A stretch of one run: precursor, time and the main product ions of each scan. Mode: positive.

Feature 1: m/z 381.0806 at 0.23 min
strong (>30%): 381.0793 203.0520
medium (5-30%): 249.0476 200.0464 201.0137 219.0212 161.0324 127.0390 209.0494 191.0403
weak (<5%): 170.0349 173.0304 160.0168 155.0229 239.0616 250.0490

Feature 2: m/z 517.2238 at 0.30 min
strong (>30%): 175.1073 158.0805
medium (5-30%): 176.1102 129.1022
weak (<5%): 130.0499

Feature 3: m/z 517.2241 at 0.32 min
strong (>30%): 175.1073 158.0806
medium (5-30%): 176.1101 129.1021
weak (<5%): 130.0493

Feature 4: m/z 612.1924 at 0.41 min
strong (>30%): 132.1008
medium (5-30%): 139.0381 86.0969 163.0393 133.1048 313.0561 316.1352 275.0528 299.0575 179.0710 287.1140 257.0359 407.0774 287.0511
weak (<5%): 181.0491 140.0402 127.0412 271.0739 463.0774 245.0360 425.0888 145.0470

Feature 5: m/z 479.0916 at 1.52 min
strong (>30%): 139.0381
medium (5-30%): 363.0393 381.0485 261.0264 243.0172 345.0275 140.0419 335.0582
weak (<5%): 181.0481 225.0043 393.0453 337.0227 237.0076 289.0652 255.0188 319.0181 375.0375

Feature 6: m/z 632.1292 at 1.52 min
strong (>30%): 139.0386 307.0808 329.0627
medium (5-30%): 181.0491 308.0844 169.0496 151.0389 289.0701 363.0375 140.0418 381.0491 344.0661 335.0598
weak (<5%): 393.0506 330.0641 163.0402 531.0798

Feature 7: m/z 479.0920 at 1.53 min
strong (>30%): 139.0386
medium (5-30%): 363.0400 261.0269 381.0508 243.0169 140.0421 364.0436
weak (<5%): 163.0383 225.0048 251.0377 255.0153 151.0389 393.0532 337.0252 345.0278 181.0486 231.0181

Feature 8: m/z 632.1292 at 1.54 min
strong (>30%): 139.0387 307.0809 329.0639
medium (5-30%): 181.0496 308.0844 169.0502 289.0712 363.0373 140.0412 151.0384 335.0600 381.0500
weak (<5%): 393.0494 326.0552 330.0666 531.0829 163.0385 344.0656

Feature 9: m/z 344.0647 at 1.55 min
strong (>30%): 139.0385
medium (5-30%): 243.0166 261.0261 225.0073 217.0016 213.0079 215.0243 255.0163 231.0147 140.0410 197.0160
weak (<5%): 239.0221 189.0074 163.0434

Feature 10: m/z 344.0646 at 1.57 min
strong (>30%): 139.0393
medium (5-30%): 261.0276 225.0045 243.0153 217.0010 213.0102 197.0125 215.0216 140.0435 257.0338 206.9928 195.0016 231.0179 147.0435
weak (<5%): 163.0386 301.0288 195.0338 237.0055

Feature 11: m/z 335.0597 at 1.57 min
strong (>30%): 139.0376 147.0442
medium (5-30%): 119.0489 228.9791 111.0448 243.0178 261.0308 140.0442 225.0052

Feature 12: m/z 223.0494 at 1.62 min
strong (>30%): 139.0381
medium (5-30%): 194.9993 125.0177 151.0387 215.0186 150.0303 197.0143 123.0423 140.0445 213.0090 201.0068 179.0048 121.0307 163.0394 128.0150 159.0412 219.0175

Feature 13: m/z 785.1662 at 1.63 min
strong (>30%): 139.0390 307.0825 335.0602 531.0843
medium (5-30%): 344.0645 381.0497 393.0508 326.0553 363.0394 513.0712 501.0681 308.0813 151.0390 289.0671 532.0796 375.0318 169.0477 251.0416 181.0457 651.0953 336.0644 327.0584

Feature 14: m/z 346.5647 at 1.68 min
strong (>30%): 139.0381
medium (5-30%): 243.0181 257.0340 206.9983 215.0236 261.0240 217.0034 213.0468 213.0075
weak (<5%): 231.0187 198.9945

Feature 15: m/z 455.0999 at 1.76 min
strong (>30%): 139.0385
medium (5-30%): 365.0523 347.0410 245.0322 227.0222 197.0127 178.9993 140.0422 329.0332 236.0343
weak (<5%): 215.0213 147.0443 257.0374 348.0474 213.0076 209.0105 243.0428 303.0561 321.0597 123.0445 291.0957

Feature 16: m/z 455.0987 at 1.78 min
strong (>30%): 139.0384
medium (5-30%): 347.0441 365.0534 140.0399 123.0449 245.0358 303.0477 227.0248 215.0211
weak (<5%): 343.0542 257.0406 207.0634 226.9915 329.0335 331.0387 243.0183 291.0859

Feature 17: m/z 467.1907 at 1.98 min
strong (>30%): 467.1883
medium (5-30%): 259.0599 123.0428 231.0640 303.0491 153.0193 287.0550 149.0207
weak (<5%): 139.0390 287.1294 317.0689 233.0443 267.0537 135.0453 167.0356 260.0676 249.0328 297.0618 205.0148 339.1181 147.0453 195.0232

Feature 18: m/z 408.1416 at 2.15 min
strong (>30%): 241.0766 232.0717 217.0688
medium (5-30%): 320.1068 204.0620 235.0791 166.0444 287.0660 175.0499 195.0870 153.0422 194.0798 273.0486 223.0672 144.0364 210.0759 269.0551 195.0570 207.1380 196.0496
weak (<5%): 201.0731 140.0679

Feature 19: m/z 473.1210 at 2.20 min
strong (>30%): 315.0612 297.0510
medium (5-30%): 84.9602 195.0874 279.0390 163.0358 316.0628 102.9702 120.9816
weak (<5%): 298.0492 293.0986 301.0747 287.0707 147.0423 301.0472

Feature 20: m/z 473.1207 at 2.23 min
strong (>30%): 315.0603 297.0514 84.9605
medium (5-30%): 195.0866 316.0634 163.0389 102.9703 279.0413 298.0481
weak (<5%): 301.0748 287.0677 120.9817

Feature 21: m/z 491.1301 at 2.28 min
strong (>30%): 195.0872 269.0314 163.0383 313.0222
medium (5-30%): 251.0208 267.0194 270.0320 285.0276 273.0272 443.1136 425.0985 196.0876 249.0288 135.0435 164.0412
weak (<5%): 231.0175 287.0644 295.0117 314.0260 299.0078 315.0671 145.0257

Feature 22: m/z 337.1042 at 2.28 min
strong (>30%): 269.0326 267.0171
medium (5-30%): 285.0264 251.0220 270.0335 268.9973 287.0080 299.0067 195.0853 313.0223 268.0219 193.0736 280.9950
weak (<5%): 252.9981 136.0503 295.0140 252.0288 194.0797 269.9895 297.9974 315.0515

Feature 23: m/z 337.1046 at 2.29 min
strong (>30%): 269.0324 267.0174 285.0273
medium (5-30%): 251.0222 268.9969 299.0067 193.0707 313.0253 268.0205 195.0892 287.0059 270.0371 337.1077 280.9972 252.0237 250.9874
weak (<5%): 154.0605 271.0277 138.0665 287.0602 249.0028 194.0760

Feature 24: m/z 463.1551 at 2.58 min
strong (>30%): 139.0389
medium (5-30%): 463.1572 151.0345 205.0471 266.0734 140.0412 163.0350
weak (<5%): 164.0433

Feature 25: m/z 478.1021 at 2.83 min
strong (>30%): 147.0436
medium (5-30%): 119.0497 148.0471 153.0153 465.0490 255.0169 357.0253 363.0373 237.0067 347.0523
weak (<5%): 383.0620 393.0410 209.0183 327.0171 257.0334 411.0670 365.0439 239.0180

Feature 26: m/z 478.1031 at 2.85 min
strong (>30%): 147.0438
medium (5-30%): 153.0185 345.0295 465.0486 255.0167 119.0496 363.0406 148.0491 375.0428 154.0197
weak (<5%): 365.0533 347.0272 349.0238 399.0439

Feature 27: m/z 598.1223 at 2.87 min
strong (>30%): 409.0911 139.0382 449.0850 289.0721 205.0481 127.0381 257.0422 431.0752 247.0579 483.0624 313.0664 375.0407 301.0739 311.0533 287.0546 329.0628 163.0387 275.0466
medium (5-30%): 123.0417 427.0989 325.0728 413.0812

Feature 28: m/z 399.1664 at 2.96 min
strong (>30%): 131.0488 163.0751
medium (5-30%): 148.0506 103.0554 132.0507 164.0764 162.0677 85.0283 139.0398 149.0561
weak (<5%): 145.0473 127.0397

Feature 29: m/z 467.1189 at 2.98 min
strong (>30%): 137.0228 195.0296 219.0265
medium (5-30%): 153.0187 139.0401 279.0508 297.0643 205.0476 165.0530 329.0643 165.0197 261.0390 177.0183 193.0507 249.0440 317.0979 179.0324 220.0316 147.0418 299.0525 303.0493 231.0317

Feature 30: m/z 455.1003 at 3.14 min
strong (>30%): 139.0389
medium (5-30%): 244.0686 347.0450 227.0211 365.0551 147.0439 272.0605 243.0656 245.0382 245.0684 123.0448 216.0757 291.0830 243.0166 163.0344 273.0616
weak (<5%): 215.0737 153.0186 233.0386 165.0515 165.0172 215.0263

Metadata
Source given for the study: food metagenome
Mass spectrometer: maXis
Preparation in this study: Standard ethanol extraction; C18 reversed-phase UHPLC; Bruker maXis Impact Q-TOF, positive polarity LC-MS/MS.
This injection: extract: ethanol; method: C18 RP-UHPLC, positive mode, maXis Impact
Data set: GFOP - Food - Plate12 fruit vegetable
